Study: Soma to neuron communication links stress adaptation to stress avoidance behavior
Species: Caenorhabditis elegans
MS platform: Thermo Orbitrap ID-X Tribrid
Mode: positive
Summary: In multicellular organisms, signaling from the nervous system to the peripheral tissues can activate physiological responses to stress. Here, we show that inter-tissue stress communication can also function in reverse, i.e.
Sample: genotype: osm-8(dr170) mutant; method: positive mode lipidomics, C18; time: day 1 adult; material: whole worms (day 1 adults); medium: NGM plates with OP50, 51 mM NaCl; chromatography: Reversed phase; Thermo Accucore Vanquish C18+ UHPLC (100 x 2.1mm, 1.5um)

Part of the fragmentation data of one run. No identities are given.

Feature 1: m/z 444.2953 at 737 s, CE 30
Tall (25-100%): 56.9147; 73.9300; 88.1120; 102.1275; 193.9083; 333.8294; 400.3825; 431.9782; 432.2660

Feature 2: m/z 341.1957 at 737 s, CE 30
Tall (25-100%): 130.9722; 165.0874; 235.9801; 301.5774

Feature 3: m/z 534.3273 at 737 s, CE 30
Tall (25-100%): 59.2937; 71.4621; 88.1121

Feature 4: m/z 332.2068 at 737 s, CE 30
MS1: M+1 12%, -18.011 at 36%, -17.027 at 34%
Tall (25-100%): 69.5190; 88.1121; 90.6542; 221.0475; 298.1058

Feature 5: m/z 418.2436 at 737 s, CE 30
Tall (25-100%): 52.1902; 59.0602; 62.7659; 88.1120; 174.1579

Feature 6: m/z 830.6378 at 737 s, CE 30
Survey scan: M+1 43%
Tall (25-100%): 184.0731
Medium (5-25%): 772.5823

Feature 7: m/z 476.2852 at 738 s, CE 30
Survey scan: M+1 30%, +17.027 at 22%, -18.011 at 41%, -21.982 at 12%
Tall (25-100%): 59.0603; 88.1118; 97.0646; 466.4956

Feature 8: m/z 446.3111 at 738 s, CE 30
Tall (25-100%): 51.9129; 78.8822; 88.1119; 174.0270; 270.1366; 284.3240

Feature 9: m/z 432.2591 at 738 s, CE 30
Tall (25-100%): 88.1121; 140.1364; 312.2397; 343.0663
Medium (5-25%): 96.8571; 239.9868

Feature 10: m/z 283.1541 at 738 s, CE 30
Tall (25-100%): 53.1020; 56.2447; 88.7119; 122.6102; 167.5972; 261.3759

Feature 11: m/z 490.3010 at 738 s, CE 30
Tall (25-100%): 59.0600; 88.1117; 288.0380; 386.1462; 386.3907

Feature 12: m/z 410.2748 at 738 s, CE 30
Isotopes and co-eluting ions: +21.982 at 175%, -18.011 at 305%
Tall (25-100%): 51.3727; 73.1023; 76.1452; 106.0424

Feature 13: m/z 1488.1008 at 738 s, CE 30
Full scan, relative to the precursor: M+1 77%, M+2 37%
Tall (25-100%): 184.0732
Medium (5-25%): 772.5826

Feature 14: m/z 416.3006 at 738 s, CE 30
Tall (25-100%): 88.1116; 88.9080; 173.9320; 304.8045

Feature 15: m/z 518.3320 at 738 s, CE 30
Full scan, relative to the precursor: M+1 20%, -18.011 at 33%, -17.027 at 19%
Tall (25-100%): 69.0385; 88.1124; 137.0387; 192.9976; 202.1925; 274.2535

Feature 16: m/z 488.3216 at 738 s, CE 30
Tall (25-100%): 59.2383; 88.1120; 95.6772; 258.9476

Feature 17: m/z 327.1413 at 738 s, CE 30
Tall (25-100%): 65.5479; 68.3863; 76.5470; 80.5734; 84.6479; 155.0714; 199.2402

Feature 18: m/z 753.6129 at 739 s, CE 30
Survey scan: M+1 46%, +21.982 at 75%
Tall (25-100%): 184.0732
Short (0-5%): 86.0961

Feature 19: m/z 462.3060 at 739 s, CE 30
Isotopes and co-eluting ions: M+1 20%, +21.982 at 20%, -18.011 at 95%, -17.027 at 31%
Tall (25-100%): 66.9498; 87.0601; 88.1118; 162.0287; 179.8001

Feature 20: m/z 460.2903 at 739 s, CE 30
Tall (25-100%): 63.0810; 83.9038; 85.9434; 88.1117; 102.1275; 124.8520; 159.0661; 213.7971

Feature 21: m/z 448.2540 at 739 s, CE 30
Tall (25-100%): 58.5477; 88.1119; 89.1149; 97.0642

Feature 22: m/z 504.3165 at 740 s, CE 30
Tall (25-100%): 59.0604; 82.6223; 88.1115; 318.7957

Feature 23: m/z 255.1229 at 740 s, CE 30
Tall (25-100%): 51.0077; 79.0426; 123.0801; 191.1066

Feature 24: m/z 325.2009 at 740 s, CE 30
Tall (25-100%): 107.1084; 112.9366; 123.0805; 147.8517; 307.3568

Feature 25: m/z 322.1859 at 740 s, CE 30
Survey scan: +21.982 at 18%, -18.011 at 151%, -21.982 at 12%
Tall (25-100%): 57.5167; 58.9913; 64.6770; 92.7874; 109.3105; 128.5747; 153.3319

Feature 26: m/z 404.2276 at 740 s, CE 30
Tall (25-100%): 68.9841; 88.1118; 88.9771; 92.0468; 93.0292; 101.9250; 103.9188; 115.0102; 128.0589; 139.9949; 172.1440; 227.2694; 229.9418; 246.9799; 258.2206; 271.8408; 307.8340; 308.8495; 363.1647; 369.1963; 377.4612; 378.4664

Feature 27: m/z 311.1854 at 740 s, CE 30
Tall (25-100%): 76.0747; 145.2043

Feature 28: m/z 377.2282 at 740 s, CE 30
Tall (25-100%): 70.0266; 165.8288; 189.6053; 314.7746

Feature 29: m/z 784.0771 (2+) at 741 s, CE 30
Tall (25-100%): 184.0731
Medium (5-25%): 794.5626
Short (0-5%): 504.3451; 611.5032; 612.5079; 735.4948; 795.5659

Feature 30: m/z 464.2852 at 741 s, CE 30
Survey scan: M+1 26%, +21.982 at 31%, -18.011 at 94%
Tall (25-100%): 88.1120; 144.7275; 159.4434; 183.0959; 384.9029

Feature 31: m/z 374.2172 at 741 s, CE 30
Tall (25-100%): 50.4883; 61.1797; 72.9240; 88.1114; 91.0804

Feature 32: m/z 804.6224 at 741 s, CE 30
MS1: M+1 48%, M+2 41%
Tall (25-100%): 184.0729
Medium (5-25%): 95.8714; 448.0972; 618.5541

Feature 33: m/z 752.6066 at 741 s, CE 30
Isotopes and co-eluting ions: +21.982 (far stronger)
Tall (25-100%): 184.0731
Short (0-5%): 86.0964

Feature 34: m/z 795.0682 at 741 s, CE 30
Tall (25-100%): 146.9816; 611.5004; 735.4927
Medium (5-25%): 86.0963; 589.5188; 590.5228; 612.5038; 736.4966
Short (0-5%): 95.0854; 109.1010; 453.2371; 467.2529

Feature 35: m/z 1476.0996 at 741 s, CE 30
Tall (25-100%): 184.0732
Medium (5-25%): 165.9485; 185.0774; 700.7468; 772.5837; 1229.1583

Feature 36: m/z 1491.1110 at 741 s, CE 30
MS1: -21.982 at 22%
Tall (25-100%): 184.0730
Medium (5-25%): 185.0769; 327.0329; 596.5922; 713.4193; 1320.7324

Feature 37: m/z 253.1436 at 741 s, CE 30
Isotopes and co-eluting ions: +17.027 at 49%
Tall (25-100%): 61.1355; 80.2229; 104.0013; 173.3560

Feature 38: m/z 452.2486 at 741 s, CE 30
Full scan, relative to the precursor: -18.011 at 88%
Tall (25-100%): 89.0596; 94.0785; 197.1534; 239.1477; 421.4207; 437.2657

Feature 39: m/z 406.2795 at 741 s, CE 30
Tall (25-100%): 53.1050; 109.6236; 247.6492; 297.9518; 321.2096

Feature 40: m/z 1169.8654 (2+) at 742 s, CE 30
Tall (25-100%): 184.0730; 794.5665
Medium (5-25%): 490.3282; 504.3455; 589.5189; 611.4971; 612.5078; 735.4962; 736.4918; 772.5839; 773.5896; 795.5721
Short (0-5%): 185.0763; 239.5939; 565.8349; 796.5769

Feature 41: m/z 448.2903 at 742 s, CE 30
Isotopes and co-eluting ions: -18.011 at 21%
Tall (25-100%): 73.7792; 88.1120; 120.8073; 155.6589; 244.1636; 293.4729

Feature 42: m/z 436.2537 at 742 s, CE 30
Tall (25-100%): 71.0854; 75.8781; 149.0238; 183.9531
Medium (5-25%): 167.0343

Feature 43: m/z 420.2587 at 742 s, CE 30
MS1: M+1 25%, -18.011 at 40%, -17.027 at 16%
Tall (25-100%): 53.4852; 158.6761; 311.3323

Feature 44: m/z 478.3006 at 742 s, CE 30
Tall (25-100%): 88.1119
Medium (5-25%): 51.8971; 58.5129; 102.6437

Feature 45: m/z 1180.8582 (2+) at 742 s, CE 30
Tall (25-100%): 611.5005; 735.4922; 736.4937; 794.5665; 795.5681
Medium (5-25%): 467.2555; 589.5209; 590.5212; 612.5060; 737.5088; 796.5787; 1566.1478
Short (0-5%): 198.0880; 218.3839; 575.9105; 957.6027; 1829.3551; 2028.3220; 2162.7761

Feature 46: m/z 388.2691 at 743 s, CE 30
Tall (25-100%): 63.1514; 65.6757; 76.8203; 79.2029; 87.8152; 88.1121; 98.2112; 103.1809; 150.6243

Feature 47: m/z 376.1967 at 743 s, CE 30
Tall (25-100%): 64.9739; 88.1120; 133.1598; 286.2807

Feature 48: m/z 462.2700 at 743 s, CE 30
Tall (25-100%): 64.2761; 88.1121; 91.6592; 93.7137; 106.1523; 109.5385; 331.7524

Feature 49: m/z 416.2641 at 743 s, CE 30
Tall (25-100%): 51.6540; 71.3655; 75.4300; 86.7193; 88.1117; 132.2644; 252.5210; 356.1521

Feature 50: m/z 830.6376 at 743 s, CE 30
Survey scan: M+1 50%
Tall (25-100%): 184.0732
Medium (5-25%): 772.5831

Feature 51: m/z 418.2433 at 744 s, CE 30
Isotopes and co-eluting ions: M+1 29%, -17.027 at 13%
Tall (25-100%): 88.1121; 123.9102; 283.1483; 362.3818

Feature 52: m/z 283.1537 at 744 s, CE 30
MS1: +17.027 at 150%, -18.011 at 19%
Tall (25-100%): 60.9175; 89.5067; 95.9747; 106.9605; 116.7278; 218.3997

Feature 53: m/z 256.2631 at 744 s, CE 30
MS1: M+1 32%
Tall (25-100%): 256.2639
Medium (5-25%): 74.3116; 95.0096; 133.4201; 224.4784

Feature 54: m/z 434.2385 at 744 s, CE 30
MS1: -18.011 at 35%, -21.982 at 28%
Tall (25-100%): 86.0502; 88.1120; 121.8847; 201.1100; 245.7595; 268.0191; 291.0662

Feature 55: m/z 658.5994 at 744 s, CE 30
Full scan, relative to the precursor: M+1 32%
Tall (25-100%): 81.2174; 89.0595; 128.3653; 133.0859

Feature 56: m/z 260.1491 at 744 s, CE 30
Tall (25-100%): 50.2968; 79.9964; 185.0793

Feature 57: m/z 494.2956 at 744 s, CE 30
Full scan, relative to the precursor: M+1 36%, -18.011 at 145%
Tall (25-100%): 93.1272; 99.0438; 145.1022; 170.0763; 208.9762; 250.8316

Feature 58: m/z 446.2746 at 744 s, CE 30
Tall (25-100%): 88.1118; 169.7998; 326.7794; 380.2401

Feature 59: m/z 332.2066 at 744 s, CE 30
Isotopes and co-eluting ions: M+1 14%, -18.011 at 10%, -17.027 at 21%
Tall (25-100%): 61.5090; 62.8841; 100.3320; 113.0593; 140.6116; 183.2622; 298.4157; 306.0282

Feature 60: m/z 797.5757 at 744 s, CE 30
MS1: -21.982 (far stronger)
Tall (25-100%): 184.0731
Medium (5-25%): 86.0965; 146.9816; 613.5104
Short (0-5%): 148.9859; 184.0519; 612.5030; 614.5121; 738.4991; 797.5855

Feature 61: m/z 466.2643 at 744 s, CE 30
Tall (25-100%): 73.8934; 91.4124; 106.6795; 108.6755; 132.3608; 215.7000; 277.2376; 429.2115

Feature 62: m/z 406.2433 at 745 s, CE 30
Tall (25-100%): 55.7049; 73.0485; 88.1116; 94.5038; 177.6646; 188.2957; 193.6874; 206.3958; 213.1015; 225.5026; 251.4339

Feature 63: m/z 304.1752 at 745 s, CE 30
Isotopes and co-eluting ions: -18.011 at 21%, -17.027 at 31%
Tall (25-100%): 58.1412; 65.3401; 72.1375; 104.5011; 127.0757; 161.4562
